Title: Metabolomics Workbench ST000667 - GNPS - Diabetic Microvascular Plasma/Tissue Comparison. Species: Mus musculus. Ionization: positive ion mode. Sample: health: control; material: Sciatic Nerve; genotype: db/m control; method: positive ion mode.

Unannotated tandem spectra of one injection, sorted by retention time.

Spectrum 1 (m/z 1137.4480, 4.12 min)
943.418;1000  253.089;285  1137.449;241  195.036;90  1079.386;50  59.063;25  1079.432;22  885.348;18  885.382;14  907.369;13  904.851;11

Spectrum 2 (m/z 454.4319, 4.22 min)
413.266;1000  454.434;720  59.063;351  149.022;215  419.386;164  437.263;134  339.284;107  301.143;99  394.404;75  437.358;61  411.948;59  259.055;42  141.091;38  313.273;36  241.156;32  240.152;32  437.426;30  394.159;29

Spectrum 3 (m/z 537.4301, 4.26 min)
537.425;1000  59.062;292  238.999;170  416.934;94  433.305;75  281.053;73  195.037;68  282.048;67  327.959;65  504.105;46  314.985;45  479.427;45  477.322;45  476.305;45  433.036;43  399.337;41  520.140;41  392.980;41

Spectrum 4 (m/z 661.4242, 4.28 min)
164.020;1000  661.426;330  116.054;275  463.373;206  463.396;138  601.199;73  463.386;68  544.346;63  603.420;56  601.280;56  626.400;43  88.019;42  445.348;36  445.373;24  166.092;15  644.426;14  603.447;14  601.234;14

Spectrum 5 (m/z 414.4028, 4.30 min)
59.063;1000  414.400;545  397.405;227  232.981;224  294.010;178  293.001;177  326.334;165  233.990;143  325.324;131  325.338;124  397.340;103  353.937;97  148.893;63  193.191;58  312.016;55  397.284;41  312.032;37  271.146;34

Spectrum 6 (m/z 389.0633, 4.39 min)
195.035;1000  116.968;323  371.054;196  389.065;86  134.979;45  152.991;21  329.004;21  310.997;11

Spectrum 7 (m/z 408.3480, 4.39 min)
149.023;1000  391.281;315  335.263;185  167.036;178  391.321;177  167.069;173  149.058;112  195.123;92  195.028;85  408.349;70  279.156;68  107.047;63  71.089;60  223.125;46  113.133;43  195.041;43  391.303;39  335.246;37

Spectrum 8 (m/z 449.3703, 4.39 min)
59.063;1000  255.100;416  195.040;409  383.290;318  197.038;228  254.092;207  218.043;192  371.049;188  196.037;176  281.011;55  116.966;53

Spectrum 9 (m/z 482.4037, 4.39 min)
482.397;1000  283.178;990  465.384;365  362.291;175  422.346;158  133.085;142  89.058;101  283.052;26  59.065;12

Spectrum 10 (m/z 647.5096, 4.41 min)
647.501;1000  184.072;624  585.226;150  259.071;119  565.252;114  217.018;103  453.091;72  527.305;55  587.289;44  565.228;43  483.237;40  308.999;32  587.360;29  457.255;26  184.139;24  398.996;24  197.059;17  587.512;15

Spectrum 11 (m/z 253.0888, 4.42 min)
195.036;1000  116.968;709  59.063;390  253.091;89  134.978;72  152.988;35  114.954;34  88.936;28

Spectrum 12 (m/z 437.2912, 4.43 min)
377.270;1000  256.964;301  395.299;138  395.278;88  437.286;41  59.063;30  378.287;19  316.985;18  272.980;16  128.952;11

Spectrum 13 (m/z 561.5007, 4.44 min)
561.496;1000  488.413;127  503.449;117  123.119;30  422.364;29  503.470;28  421.306;19  470.396;14  363.315;12

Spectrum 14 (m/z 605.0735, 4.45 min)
411.043;1000  217.018;875  441.006;44

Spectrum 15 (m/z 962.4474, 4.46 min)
903.371;1000  945.413;964  962.445;448  785.283;67  667.221;54  493.226;21  667.190;16  375.130;15  785.325;15  785.259;13

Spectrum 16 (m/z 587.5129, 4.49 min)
587.514;1000  514.428;109  525.429;64  195.036;61  430.366;60  544.350;39  393.286;29  585.641;28  364.328;23  430.387;18  250.175;16  544.377;15  503.455;15  418.864;13  527.443;13  123.117;12  570.354;12  544.327;11

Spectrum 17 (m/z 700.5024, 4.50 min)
506.474;1000  505.469;363  700.499;164  433.388;42  504.465;38  503.459;35  362.333;31  432.383;28  361.333;22  433.371;19  184.072;14  123.115;14  534.310;11

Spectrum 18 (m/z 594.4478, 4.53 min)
594.443;1000  184.071;689  256.970;218  576.422;164  576.441;90  534.325;58  274.983;41  487.060;41  124.998;34  515.398;28  104.105;19  256.947;10

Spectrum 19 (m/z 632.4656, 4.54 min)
632.460;1000  184.074;150  614.449;125  104.107;52  614.472;50  492.954;36  294.963;28  473.692;26  258.105;20  572.340;10  125.000;9

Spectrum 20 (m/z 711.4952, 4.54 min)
517.469;1000  338.340;440  321.317;170  303.307;109  650.137;61  711.486;48  667.231;46  226.212;36  139.114;28  163.149;23  135.119;21  296.300;21  254.234;19  212.204;17

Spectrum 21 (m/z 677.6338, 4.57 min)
339.346;1000  338.342;547  340.349;475  322.318;117  321.316;80  323.322;55  304.309;52  303.304;29  305.312;25  617.180;10

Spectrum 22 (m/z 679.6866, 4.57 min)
340.349;1000  679.692;853  339.346;725  341.352;720  338.342;218  342.361;121  324.317;118  304.310;111  341.101;98  323.320;92  322.321;91  305.313;87  342.104;81  517.476;70  321.312;51  677.487;49  303.308;41  341.115;39

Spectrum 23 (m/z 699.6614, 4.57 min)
361.327;1000  360.324;593  362.331;520  505.472;395  699.659;198  504.459;72  432.382;35  503.862;22  344.354;18  366.334;13  360.181;12  503.436;12  503.465;12  681.545;11

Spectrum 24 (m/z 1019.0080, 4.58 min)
344.351;1000  681.685;718  1019.003;127  343.352;42  681.749;12  681.303;12

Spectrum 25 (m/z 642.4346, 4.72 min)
642.443;1000  505.350;808  625.408;604  385.297;476  487.342;313  583.376;228  195.034;137  239.235;136  390.067;109  467.366;87  369.231;75  105.069;75  389.065;74  519.317;69  566.097;54  371.053;53  625.504;50  196.038;39

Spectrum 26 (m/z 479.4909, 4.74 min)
479.490;1000  376.351;104  297.220;79  462.461;61  59.063;53  242.162;49  123.120;49  241.155;37  84.081;32  298.222;30  375.345;27  350.231;26  340.359;25  406.400;23  314.978;22  60.065;21  282.052;19  133.082;16

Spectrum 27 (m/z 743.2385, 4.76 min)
743.241;1000  59.065;155  627.522;95  638.993;32  128.951;21  549.495;15

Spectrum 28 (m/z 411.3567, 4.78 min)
217.018;1000  411.359;232  393.349;95  323.314;92  232.986;78  394.396;64  394.227;58  150.029;45  149.027;33  311.270;30  355.204;30  322.306;27  394.374;25  133.099;24  175.021;24  195.033;22  215.181;21  340.342;21

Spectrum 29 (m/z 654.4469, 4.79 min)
654.454;1000  325.217;795  637.302;527  431.261;408  269.153;279  487.318;227  621.292;213  509.178;193  337.219;175  581.249;97  393.087;73  592.240;71  175.121;65  375.202;57  487.341;54  581.353;53  453.128;52  525.180;50

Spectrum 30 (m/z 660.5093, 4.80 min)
184.073;1000  660.510;517  86.099;14  466.481;11

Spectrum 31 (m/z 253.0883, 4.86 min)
195.036;1000  116.968;656  59.064;401  253.090;114  134.979;45  114.954;36  152.989;22  88.938;21

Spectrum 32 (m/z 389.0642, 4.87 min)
195.035;1000  116.969;340  371.053;208  389.067;81  134.979;51  152.989;24  353.046;16  177.027;15  329.013;15  328.995;13

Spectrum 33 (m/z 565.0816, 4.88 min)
371.054;1000  195.035;204  329.004;108  295.007;48  310.996;45  116.968;44  268.953;38  547.424;30  547.440;24  237.089;22  353.031;14  309.196;14  159.025;13  268.934;13

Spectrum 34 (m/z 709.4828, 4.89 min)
515.455;1000  647.406;124  442.373;55  517.474;38  517.448;34  123.117;32  709.484;31  650.444;13

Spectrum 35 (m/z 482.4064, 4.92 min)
441.298;1000  482.404;718  283.173;626  133.084;309  89.060;159  465.393;138  465.128;92  465.370;81  297.124;74  465.360;69  177.106;50  221.147;48  177.121;28  239.146;17

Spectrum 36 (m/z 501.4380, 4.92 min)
501.441;1000  59.063;185  441.294;102  257.029;26

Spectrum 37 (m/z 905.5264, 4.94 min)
517.469;1000  711.494;254  905.513;222  195.037;60  389.061;58  371.054;20  698.516;16  518.348;10

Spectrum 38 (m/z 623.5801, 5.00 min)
623.584;1000  371.050;274  286.250;223  59.064;125  588.487;42  547.532;41  371.076;33  203.172;33  329.006;31  253.083;28  547.514;14  89.063;11  210.185;8

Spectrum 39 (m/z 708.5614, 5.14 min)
708.554;1000  646.403;284  184.072;236  546.500;95  646.425;86  648.396;73  590.388;69  409.267;62  594.856;40  493.384;36  545.311;29  313.285;22  688.381;21  648.198;21  409.403;16  104.112;12  664.419;10  646.455;10

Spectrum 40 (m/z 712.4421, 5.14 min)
518.474;1000  517.469;215  712.445;115  630.441;102  571.373;42  445.388;38  549.328;38  444.381;31  652.417;30  630.468;25  123.118;12

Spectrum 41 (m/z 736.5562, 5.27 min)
678.500;1000  184.073;195  736.554;181  618.173;82  595.468;69  551.493;36  676.242;24  617.177;13  577.516;13  550.483;11

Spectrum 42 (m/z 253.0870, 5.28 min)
195.037;1000  116.969;686  59.064;419  253.091;107  134.979;59  152.990;36  88.938;29  114.954;29  92.933;16

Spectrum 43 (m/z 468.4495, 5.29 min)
468.451;1000  59.064;699  283.174;425  394.400;267  133.087;210  450.445;163  89.064;145  451.454;122  451.354;122  451.373;122  180.181;103  450.424;81  271.124;32

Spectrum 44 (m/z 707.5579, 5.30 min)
707.550;1000  648.485;134  545.495;115  184.072;105  519.490;88  524.505;64  648.518;42  185.075;42  186.080;29  513.486;24  513.465;23  524.490;14  513.503;14  500.474;14  195.039;9

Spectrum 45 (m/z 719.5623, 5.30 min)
719.566;1000  184.073;337  519.489;169  701.529;33  604.525;33  446.403;26  604.565;22  338.276;20  446.388;11  124.998;10  195.035;7  185.080;7  59.064;5

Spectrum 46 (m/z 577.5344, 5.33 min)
519.486;1000  577.540;116  446.406;78  195.038;37  239.180;17  486.427;16  380.356;16  123.116;14  446.376;11  95.087;11  541.456;10

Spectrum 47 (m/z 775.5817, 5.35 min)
775.589;1000  184.075;159  717.517;64  704.510;28  726.509;18  592.491;16  616.168;13  724.532;13  716.467;13  705.539;12  660.611;12  59.067;11  716.497;10  715.462;10  532.483;10  532.506;9  616.206;8  531.502;8

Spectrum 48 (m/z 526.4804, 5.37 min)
526.483;1000  327.201;166  406.300;87  467.407;65  89.061;52  509.390;29  508.423;29  85.030;28  133.083;27

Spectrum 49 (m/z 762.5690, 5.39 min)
704.520;1000  762.565;277  184.073;182  577.510;127  576.500;24  575.497;16

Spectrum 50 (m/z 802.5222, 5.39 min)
802.515;1000  184.073;125  743.452;78  619.458;64  618.463;38  742.459;37  744.570;24  742.479;23  521.447;22  450.295;21  740.487;21  726.538;20  622.545;16  476.312;13  726.559;10  687.619;10  597.475;10  285.244;9

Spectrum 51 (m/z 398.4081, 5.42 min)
59.063;1000  340.355;527  398.404;302  381.366;43  363.331;21

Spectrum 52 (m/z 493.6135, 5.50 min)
476.299;1000  364.176;730  420.244;714  405.391;370  308.112;320  251.046;286  307.105;232  476.451;218  363.160;209  476.476;99  59.064;78  405.433;58  264.263;47  252.046;46  458.422;41  184.074;39  72.086;25  445.370;20

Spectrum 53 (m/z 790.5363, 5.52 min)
732.538;1000  790.542;265  647.499;231  184.073;158  605.544;142  731.536;111  773.510;58  772.513;29  649.506;27  185.076;27  339.289;20  337.276;18  737.488;17  755.511;16  186.079;15  730.440;14  601.511;13  604.515;13

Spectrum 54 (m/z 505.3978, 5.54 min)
505.399;1000  59.064;696

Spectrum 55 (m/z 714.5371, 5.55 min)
655.430;1000  531.436;822  509.459;418  146.981;214  520.492;173  184.074;138  573.472;92  573.496;80  696.541;75  520.517;63  599.495;60  532.477;56  516.486;55  712.215;54  534.480;47  519.481;46

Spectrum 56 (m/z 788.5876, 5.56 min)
730.534;1000  603.523;307  184.074;165  602.519;53  599.497;43  601.511;40  647.494;10

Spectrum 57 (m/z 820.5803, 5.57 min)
820.580;1000  184.072;163  59.063;71  722.581;50  762.561;48  625.531;40  621.478;36  626.521;18  625.505;15  741.543;12  547.472;10  762.499;10  752.513;10  740.620;10  738.494;10  722.637;10  817.970;8  762.600;7

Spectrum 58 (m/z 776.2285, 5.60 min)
776.227;1000  355.068;407  371.101;345  445.118;235  429.087;200  741.192;142  503.106;134  281.048;126  341.017;104  297.081;54  223.068;51  519.134;50  266.998;47  730.527;45  359.024;38  299.066;36  389.111;34  285.010;26

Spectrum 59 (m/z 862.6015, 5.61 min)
804.549;1000  862.602;149  184.073;116  677.537;58  801.962;10

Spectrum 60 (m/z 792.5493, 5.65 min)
792.548;1000  184.073;143  734.560;133  385.272;101  649.513;78  651.525;27  775.519;24  780.562;23  607.539;20  775.563;19  607.497;19  603.523;18  602.514;15  601.518;15  310.274;13  576.516;12  774.523;11  781.568;10

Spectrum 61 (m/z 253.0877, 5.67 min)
195.036;1000  116.968;636  59.063;311  253.089;115  134.979;50  114.954;33  152.990;32  88.938;26

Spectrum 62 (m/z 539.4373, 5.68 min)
539.431;1000  59.063;270  498.292;91  59.072;47

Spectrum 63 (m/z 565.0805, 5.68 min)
371.051;1000  195.035;250  329.005;228  565.080;218  417.335;104  310.998;68  268.947;64  149.058;40  399.323;37  116.972;32  353.047;26  235.068;21  295.001;21  370.986;18  134.981;14  163.113;12  159.015;12  353.031;12

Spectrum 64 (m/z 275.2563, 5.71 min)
217.016;1000  154.978;790  256.962;470  131.962;308  128.957;266  113.952;250  214.953;172  214.999;172  174.005;103  98.978;58  215.078;57

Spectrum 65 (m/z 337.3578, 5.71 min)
337.354;1000  279.094;812  256.964;525  59.065;221  216.956;193  216.943;190  277.026;174  295.024;135  201.054;111  174.934;69  217.020;39

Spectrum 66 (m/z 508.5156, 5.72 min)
508.520;1000  465.473;204  490.455;145  491.304;132  451.463;114  262.252;96  367.282;68  451.485;57  70.068;55  465.489;50  473.381;39  196.040;33  472.447;26  473.440;13  422.437;12

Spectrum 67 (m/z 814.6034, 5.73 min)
756.550;1000  814.601;210  184.074;142  631.464;12  755.456;10

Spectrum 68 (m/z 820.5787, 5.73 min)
820.570;1000  762.503;203  621.486;191  184.074;87  762.569;35  635.510;21  635.550;15  208.003;14  59.066;13  802.625;11  762.597;8  761.427;8  547.482;7  793.570;6  760.541;5

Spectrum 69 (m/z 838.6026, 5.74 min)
780.550;1000  697.507;814  838.607;208  184.073;138  696.505;109  695.497;72  653.543;52  561.524;22

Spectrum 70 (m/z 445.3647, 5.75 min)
445.364;1000  193.082;160  289.292;146  428.378;119  227.175;108  296.997;99  251.078;91  57.072;87  307.302;76  135.114;67  55.056;64  339.019;53  137.059;50  307.289;50  195.033;50  222.789;43  222.894;43  97.102;42

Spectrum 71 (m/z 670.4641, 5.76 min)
653.436;1000  670.464;448  105.071;120  533.378;93  413.324;91  547.358;38  653.328;32  129.053;27  529.342;16  111.046;12  395.315;11  283.238;11

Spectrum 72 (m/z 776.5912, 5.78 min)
718.534;1000  776.580;410  184.073;159  591.522;88  590.514;18  589.528;15  445.116;13  635.508;12

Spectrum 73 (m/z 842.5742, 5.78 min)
710.588;1000  808.554;799  842.570;660  728.604;415  784.570;390  548.533;234  530.527;112  184.075;96  264.267;93  566.554;55  389.297;54  782.492;54  339.292;46  518.324;39  825.564;31  566.530;30  790.535;30  695.482;28

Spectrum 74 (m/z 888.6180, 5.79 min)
611.538;1000  830.566;459  871.565;300  184.073;57
